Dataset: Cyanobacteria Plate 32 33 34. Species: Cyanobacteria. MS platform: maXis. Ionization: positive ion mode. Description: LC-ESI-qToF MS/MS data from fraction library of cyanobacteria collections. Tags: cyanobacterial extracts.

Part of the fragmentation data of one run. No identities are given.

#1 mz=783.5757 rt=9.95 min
<peaks>
[301.141,0.07]
[393.300,1.00]
[394.302,0.30]
[395.304,0.04]
[413.267,0.61]
[414.270,0.16]
[415.272,0.02]
</peaks>

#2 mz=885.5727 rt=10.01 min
<peaks>
[413.267,0.24]
[414.266,0.06]
[439.359,0.04]
[492.550,0.03]
[494.566,1.00]
[495.301,0.51]
[495.569,0.40]
[496.301,0.23]
[549.243,0.04]
[609.283,0.04]
</peaks>

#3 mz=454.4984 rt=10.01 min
<peaks>
[301.142,0.02]
[413.266,1.00]
[414.271,0.25]
[415.271,0.08]
[431.274,0.02]
[436.481,0.03]
[454.499,0.25]
</peaks>

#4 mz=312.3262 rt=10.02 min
<peaks>
[102.095,0.03]
[149.060,0.06]
[312.327,1.00]
</peaks>

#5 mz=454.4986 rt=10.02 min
<peaks>
[254.285,0.02]
[301.142,0.04]
[413.267,1.00]
[414.269,0.26]
[414.334,0.02]
[415.270,0.03]
[451.376,0.02]
[452.483,0.02]
[454.497,0.36]
</peaks>

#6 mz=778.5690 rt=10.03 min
<peaks>
[129.057,0.12]
[149.021,0.08]
[285.246,0.14]
[301.145,0.07]
[309.242,0.07]
[313.277,0.16]
[371.316,0.09]
[393.299,1.00]
[413.267,0.47]
[778.567,0.08]
</peaks>

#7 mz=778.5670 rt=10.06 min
<peaks>
[149.022,0.11]
[285.243,0.14]
[287.184,0.09]
[313.275,0.15]
[314.281,0.09]
[331.276,0.08]
[393.296,1.00]
[413.267,0.60]
[439.346,0.09]
[778.577,0.13]
</peaks>

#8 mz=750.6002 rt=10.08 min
<peaks>
[301.141,0.12]
[302.145,0.03]
[360.321,0.03]
[413.266,1.00]
[414.270,0.32]
[415.273,0.04]
</peaks>

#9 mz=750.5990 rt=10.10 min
<peaks>
[189.017,0.04]
[301.142,0.13]
[302.145,0.03]
[360.323,0.03]
[393.293,0.02]
[413.267,1.00]
[414.269,0.37]
[415.270,0.08]
[454.287,0.03]
</peaks>

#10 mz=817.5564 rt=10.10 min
<peaks>
[333.243,0.13]
[359.256,0.12]
[413.266,1.00]
[414.267,0.27]
[425.359,0.12]
[427.280,0.78]
[428.287,0.29]
[429.239,0.23]
[447.418,0.13]
[517.276,0.31]
</peaks>

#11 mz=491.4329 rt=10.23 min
<peaks>
[239.152,0.20]
[242.284,0.11]
[270.319,0.24]
[301.146,0.17]
[413.266,1.00]
[414.268,0.23]
[489.796,0.10]
[491.439,0.37]
</peaks>

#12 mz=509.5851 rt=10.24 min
<peaks>
[133.086,0.10]
[177.110,0.15]
[239.150,0.17]
[240.156,0.06]
[262.250,0.08]
[475.437,0.07]
[491.432,1.00]
[492.436,0.47]
[493.440,0.11]
[509.585,0.69]
</peaks>

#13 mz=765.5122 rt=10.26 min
<peaks>
[285.240,0.05]
[319.223,0.08]
[427.279,0.09]
[428.281,0.05]
[469.277,0.20]
[470.279,0.06]
[497.308,0.05]
[537.303,0.03]
[564.471,0.04]
[765.511,1.00]
</peaks>

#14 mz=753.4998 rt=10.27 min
<peaks>
[301.143,0.03]
[365.134,0.07]
[413.263,0.11]
[414.270,0.05]
[709.505,0.06]
[710.512,0.04]
[749.587,0.03]
[751.564,0.03]
[751.954,0.02]
[753.489,1.00]
</peaks>

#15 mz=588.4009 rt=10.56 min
<peaks>
[358.259,0.06]
[515.342,0.04]
[516.351,0.07]
[546.388,0.22]
[547.397,0.16]
[548.401,0.05]
[573.548,0.04]
[585.447,0.05]
[586.516,0.09]
[588.402,1.00]
</peaks>

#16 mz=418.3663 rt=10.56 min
<peaks>
[149.023,1.00]
[150.028,0.08]
[167.034,0.11]
[255.087,0.05]
[275.166,0.07]
[418.366,0.60]
</peaks>

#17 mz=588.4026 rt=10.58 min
<peaks>
[309.148,0.01]
[358.258,0.01]
[392.243,0.03]
[393.249,0.01]
[515.348,0.07]
[516.350,0.02]
[546.392,0.27]
[547.395,0.09]
[548.392,0.03]
[588.402,1.00]
</peaks>

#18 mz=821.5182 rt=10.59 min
<peaks>
[133.101,0.11]
[335.257,0.08]
[362.266,0.07]
[517.277,0.15]
[518.285,0.07]
[519.292,0.13]
[719.500,0.08]
[818.563,0.07]
[819.544,0.08]
[821.517,1.00]
</peaks>

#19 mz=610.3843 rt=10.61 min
<peaks>
[176.110,0.01]
[590.470,0.01]
[591.471,0.01]
[608.285,0.01]
[608.476,0.01]
[608.524,0.01]
[610.385,1.00]
</peaks>

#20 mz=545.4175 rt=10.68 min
<peaks>
[124.084,0.05]
[243.212,0.05]
[252.232,0.05]
[260.235,0.11]
[291.192,0.04]
[366.301,0.06]
[482.443,0.05]
[512.446,0.08]
[530.458,0.19]
[545.418,1.00]
</peaks>

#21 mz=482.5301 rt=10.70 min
<peaks>
[172.098,0.09]
[228.234,0.09]
[254.285,0.14]
[256.267,0.08]
[258.279,0.08]
[326.344,0.09]
[441.298,0.71]
[442.298,0.24]
[480.548,1.00]
[482.530,0.78]
</peaks>

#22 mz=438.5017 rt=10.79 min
<peaks>
[419.390,0.18]
[438.503,1.00]
</peaks>

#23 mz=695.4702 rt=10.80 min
<peaks>
[105.068,0.06]
[145.053,0.03]
[203.054,0.06]
[285.240,0.07]
[286.246,0.04]
[467.260,0.14]
[468.267,0.06]
[469.277,0.20]
[693.551,0.07]
[695.469,1.00]
</peaks>

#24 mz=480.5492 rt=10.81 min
<peaks>
[226.262,0.04]
[254.294,0.04]
[256.262,0.06]
[441.297,0.22]
[442.297,0.09]
[480.550,1.00]
</peaks>

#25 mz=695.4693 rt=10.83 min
<peaks>
[105.073,0.08]
[147.112,0.06]
[262.255,0.06]
[283.224,0.12]
[285.240,0.06]
[467.260,0.13]
[469.276,0.17]
[470.283,0.12]
[692.571,0.07]
[695.470,1.00]
</peaks>

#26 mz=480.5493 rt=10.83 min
<peaks>
[254.281,0.09]
[256.306,0.07]
[284.291,0.07]
[441.292,0.14]
[442.298,0.07]
[464.446,0.05]
[480.550,1.00]
</peaks>

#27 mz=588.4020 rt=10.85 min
<peaks>
[151.076,0.02]
[262.251,0.02]
[358.260,0.04]
[392.246,0.02]
[515.348,0.02]
[546.389,0.17]
[547.396,0.11]
[548.395,0.02]
[586.518,0.25]
[588.400,1.00]
</peaks>

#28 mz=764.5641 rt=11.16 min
<peaks>
[675.623,0.05]
[695.466,0.07]
[697.463,0.05]
[760.613,0.05]
[761.537,0.08]
[762.524,0.06]
[762.621,0.05]
[764.563,1.00]
</peaks>

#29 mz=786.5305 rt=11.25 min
<peaks>
[123.090,0.15]
[124.087,1.00]
[125.082,0.11]
[364.280,0.03]
[495.261,0.03]
[663.446,0.08]
[664.452,0.04]
[783.323,0.03]
[784.639,0.03]
</peaks>

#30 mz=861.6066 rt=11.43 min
<peaks>
[281.246,0.24]
[282.248,0.12]
[534.465,0.08]
[573.485,0.08]
[857.668,0.10]
[858.593,0.08]
[858.654,0.15]
[859.594,0.14]
[859.688,0.24]
[861.606,1.00]
</peaks>

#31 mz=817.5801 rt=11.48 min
<peaks>
[152.117,0.05]
[281.245,0.06]
[282.246,0.05]
[283.256,0.05]
[749.519,0.17]
[750.516,0.07]
[813.633,0.09]
[814.602,0.07]
[815.616,0.04]
[817.579,1.00]
</peaks>

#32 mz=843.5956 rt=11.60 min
<peaks>
[233.191,0.06]
[269.249,0.05]
[277.224,0.05]
[307.263,0.12]
[308.266,0.12]
[775.527,0.11]
[839.635,0.05]
[840.653,0.10]
[843.594,1.00]
</peaks>

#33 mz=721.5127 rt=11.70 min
<peaks>
[211.207,0.40]
[285.246,0.67]
[303.253,0.64]
[304.255,0.27]
[313.275,0.61]
[383.279,0.30]
[401.292,1.00]
[403.291,0.27]
[467.257,0.30]
[719.593,0.35]
</peaks>

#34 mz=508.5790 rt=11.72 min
<peaks>
[256.266,0.16]
[284.304,0.04]
[460.895,0.05]
[469.377,0.05]
[506.566,0.07]
[508.580,1.00]
</peaks>

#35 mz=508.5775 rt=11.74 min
<peaks>
[256.264,0.19]
[257.265,0.06]
[270.276,0.10]
[284.297,0.06]
[469.371,0.06]
[470.379,0.07]
[492.474,0.12]
[494.496,0.11]
[506.572,0.06]
[508.581,1.00]
</peaks>

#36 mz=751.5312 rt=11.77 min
<peaks>
[269.132,0.07]
[284.233,0.13]
[467.254,0.05]
[485.336,0.06]
[497.298,0.07]
[524.325,0.06]
[747.847,0.08]
[748.558,0.06]
[749.518,0.35]
[751.534,1.00]
</peaks>

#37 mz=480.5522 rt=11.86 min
<peaks>
[480.553,1.00]
</peaks>

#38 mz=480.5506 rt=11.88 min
<peaks>
[254.284,0.05]
[282.310,0.06]
[480.551,1.00]
</peaks>

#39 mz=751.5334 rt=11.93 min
<peaks>
[127.037,0.02]
[173.161,0.02]
[190.124,0.03]
[283.270,0.03]
[284.270,0.02]
[428.300,0.02]
[449.294,0.02]
[748.526,0.02]
[749.515,0.05]
[751.535,1.00]
</peaks>

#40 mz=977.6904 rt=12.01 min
<peaks>
[309.279,0.36]
[310.280,0.16]
[973.733,0.10]
[974.720,0.10]
[975.670,0.05]
[977.689,1.00]
</peaks>

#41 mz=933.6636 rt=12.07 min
<peaks>
[277.217,0.07]
[309.280,0.25]
[310.283,0.21]
[311.286,0.06]
[886.554,0.05]
[929.711,0.21]
[930.710,0.12]
[931.547,0.06]
[931.714,0.05]
[933.665,1.00]
</peaks>

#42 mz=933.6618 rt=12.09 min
<peaks>
[147.081,0.03]
[309.280,0.21]
[310.280,0.14]
[311.288,0.04]
[505.253,0.03]
[929.708,0.27]
[930.581,0.03]
[930.713,0.11]
[931.564,0.05]
[933.663,1.00]
</peaks>

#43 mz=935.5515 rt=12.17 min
<peaks>
[476.259,0.15]
[503.243,0.29]
[504.247,0.44]
[505.257,0.17]
[534.261,0.32]
[579.260,0.31]
[580.264,0.30]
[933.565,0.19]
[933.663,0.53]
[935.553,1.00]
</peaks>

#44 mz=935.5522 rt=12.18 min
<peaks>
[465.227,0.23]
[503.244,0.38]
[504.249,0.27]
[507.276,0.26]
[534.263,0.62]
[535.264,0.33]
[579.259,0.50]
[580.266,0.31]
[933.664,0.37]
[935.554,1.00]
</peaks>

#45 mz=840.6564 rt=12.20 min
<peaks>
[121.071,0.04]
[219.151,0.05]
[233.193,0.06]
[277.213,0.12]
[291.187,0.03]
[309.280,1.00]
[310.281,0.18]
[311.284,0.04]
[837.564,0.03]
[840.654,0.52]
</peaks>

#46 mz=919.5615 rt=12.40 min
<peaks>
[491.241,0.18]
[503.245,0.17]
[506.270,0.20]
[518.231,0.18]
[551.266,0.13]
[563.266,0.26]
[564.267,0.16]
[578.287,0.29]
[622.277,0.13]
[919.560,1.00]
</peaks>

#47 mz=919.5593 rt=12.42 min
<peaks>
[477.264,0.16]
[491.244,0.17]
[506.267,0.14]
[519.272,0.15]
[536.245,0.12]
[563.264,0.16]
[578.288,0.26]
[579.294,0.12]
[591.259,0.13]
[919.561,1.00]
</peaks>

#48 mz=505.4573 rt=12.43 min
<peaks>
[256.299,0.13]
[503.437,0.13]
[505.459,1.00]
</peaks>
